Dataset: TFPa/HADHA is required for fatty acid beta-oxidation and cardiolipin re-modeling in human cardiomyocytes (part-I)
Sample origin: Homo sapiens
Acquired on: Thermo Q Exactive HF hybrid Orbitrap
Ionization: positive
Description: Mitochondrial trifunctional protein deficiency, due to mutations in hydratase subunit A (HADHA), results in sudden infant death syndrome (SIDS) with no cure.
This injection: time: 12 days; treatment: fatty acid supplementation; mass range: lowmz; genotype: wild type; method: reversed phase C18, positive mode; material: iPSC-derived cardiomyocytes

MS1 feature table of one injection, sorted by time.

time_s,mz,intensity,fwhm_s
13,124.0869,4.0e5,12
16,141.0003,1.9e6,10
19,124.0869,4.0e5,19
22,225.2093,2.1e5,2
23,280.0919,1.8e6,2
23,219.0264,1.2e6,1
23,129.1021,3.9e5,3
23,191.0401,2.4e5,4
23,258.1099,2.0e6,2
23,252.0454,5.0e5,4
23,159.0272,3.5e5,4
23,216.9226,3.3e5,3
23,272.1987,3.1e5,2
23,273.2066,3.1e5,2
23,132.0767,1.2e6,2
23,147.0763,8.3e5,3
23,130.0498,6.3e5,4
23,182.0812,6.2e5,3
23,185.1148,5.9e5,3
23,184.0944,5.2e5,2
23,169.0583,3.2e5,3
23,164.1280,2.6e5,2
23,362.9260,2.4e5,2
23,307.0439,2.3e5,2
23,294.9388,1.9e5,2
23,430.9135,1.8e5,2
23,232.8963,1.7e5,2
24,232.1542,1.3e6,2
24,265.1116,1.2e6,2
24,226.9513,1.0e6,2
24,214.1407,9.8e5,2
24,200.0682,8.3e5,2
24,150.0583,6.9e5,3
24,242.9253,6.6e5,2
24,176.0657,6.6e5,2
24,365.3008,5.6e5,2
24,185.1647,5.6e5,2
24,199.1806,4.4e5,3
24,262.1648,4.2e5,2
24,134.1175,3.3e5,2
24,453.1670,2.9e5,2
24,201.0887,2.8e5,2
24,378.8999,2.5e5,2
24,189.1345,2.3e5,2
24,158.9640,2.2e5,2
24,133.0317,2.0e5,2
24,248.1489,2.0e5,2
24,446.8870,1.8e5,2
24,210.0501,1.7e5,1
24,217.1045,1.9e6,2
24,253.1909,1.8e6,3
24,173.0784,1.8e6,2
24,277.1047,1.6e6,2
24,244.1542,1.6e6,2
24,189.0523,1.5e6,2
24,137.0458,1.4e6,4
24,233.0785,1.3e6,2
24,175.1189,1.2e6,2
24,156.0420,1.1e6,3
24,261.1308,1.1e6,2
24,223.1415,1.1e6,4
24,167.0927,1.0e6,2
24,129.1022,7.6e5,3
24,175.0016,7.0e5,3
24,300.2015,6.7e5,3
24,139.0502,5.7e5,2
24,205.0971,5.5e5,3
24,148.1138,5.0e5,2
24,174.1489,4.5e5,2
24,188.0705,4.1e5,3
24,121.0396,4.0e5,2
24,275.1420,3.7e5,3
24,284.1255,3.7e5,2
24,151.0352,3.4e5,5
24,268.1515,2.9e5,2
24,432.2797,2.4e5,3
24,120.0808,2.1e5,2
24,156.1382,2.1e5,3
24,283.1749,2.0e5,2
24,225.1958,1.8e5,2
24,208.1543,1.8e5,2
25,151.0964,1.3e6,2
25,200.1452,1.1e6,3
25,134.0600,3.9e5,2
25,168.1231,3.8e5,2
25,212.1492,3.5e5,2
25,344.2278,2.8e5,3
25,190.1438,2.7e5,2
25,196.0969,2.5e5,2
25,133.0859,1.8e5,2
25,267.1106,6.0e5,3
25,284.2065,2.7e5,3
25,199.1489,2.6e5,2
26,200.0737,6.6e5,3
26,257.0684,2.5e5,2
26,201.1596,1.6e6,3
26,203.1389,9.3e5,2
26,281.2222,8.5e5,2
26,229.1546,8.5e5,2
26,260.1855,7.6e5,2
26,180.1019,6.8e5,2
26,279.2065,6.7e5,2
26,157.0835,5.3e5,2
26,184.1331,5.2e5,3
26,219.1126,5.0e5,2
26,221.2013,3.9e5,2
26,144.1747,3.8e5,2
26,267.2065,3.7e5,3
26,251.1365,3.5e5,2
26,265.1909,3.1e5,3
26,246.2173,2.1e5,2
26,188.1280,2.0e5,2
26,313.2483,1.8e5,2
26,392.1735,1.6e5,3
27,335.1058,1.2e6,2
27,172.1331,1.1e6,2
27,217.1544,6.7e5,2
27,160.0426,6.2e5,2
27,160.0756,6.2e5,2
27,293.2223,5.8e5,2
27,241.1909,4.8e5,2
27,193.1436,3.6e5,2
27,169.1223,2.9e5,2
27,217.1909,2.9e5,2
27,357.0879,2.9e5,2
27,380.1635,2.7e5,2
27,138.1277,2.7e5,3
27,123.1168,2.6e5,2
27,176.0706,2.6e5,2
27,183.1015,2.2e5,2
27,170.1539,2.1e5,2
27,133.0759,2.0e5,2
27,235.0979,2.0e5,2
27,238.2014,1.7e5,2
27,125.0709,1.7e5,12
27,151.1118,1.7e5,2
27,155.1066,1.7e5,2
27,295.2380,7.4e5,2
27,183.1492,7.3e5,2
27,186.1487,6.2e5,2
27,291.1014,3.0e5,2
27,198.1488,2.8e5,2
28,235.2169,8.3e5,2
28,288.2168,5.9e5,2
28,367.1320,5.1e5,2
28,165.0481,3.4e5,2
28,336.2378,2.0e5,2
28,221.1646,1.9e5,2
28,309.2535,1.5e6,2
28,386.1896,8.0e5,2
28,186.2216,5.8e5,2
28,276.0842,5.4e5,2
28,144.9821,5.3e5,13
28,212.1648,5.2e5,2
28,251.1853,4.6e5,3
28,217.1068,3.7e5,3
28,299.1601,3.4e5,2
28,230.1751,3.1e5,2
28,209.2011,2.8e5,2
28,146.9802,2.3e5,11
28,200.1644,2.1e5,2
28,234.1335,2.1e5,1
28,200.0698,2.0e5,3
29,149.0597,5.9e5,2
29,216.1954,2.2e5,2
29,211.0967,1.8e5,1
29,259.1472,4.0e5,12
29,233.0784,3.5e5,2
29,159.0303,2.8e5,12
29,311.1464,2.6e5,2
29,334.2223,2.2e5,2
29,232.1540,2.2e5,2
29,306.1909,2.1e5,3
29,357.2536,1.9e5,2
29,154.1223,1.9e5,1
29,189.1484,1.8e5,2
29,252.2168,1.8e6,2
29,289.2483,1.1e6,2
29,131.1066,5.7e5,2
29,266.1725,5.6e5,2
29,229.1408,4.1e5,2
29,183.0916,1.8e5,2
30,307.2379,5.6e5,2
30,321.2534,3.8e5,4
30,404.2065,9.2e5,2
30,376.1753,6.2e5,2
30,323.2691,4.2e5,2
30,359.1487,2.3e5,2
31,350.2539,2.1e5,10
31,224.1280,2.0e5,2
31,316.2481,1.1e6,2
32,360.2742,2.6e5,2
32,144.1383,2.1e5,2
33,228.1958,8.5e5,3
33,163.0753,2.6e5,2
33,273.2535,2.5e5,3
33,250.1775,2.5e5,3
33,257.1681,2.5e5,2
33,198.1766,2.4e5,33
33,292.0727,2.3e5,2
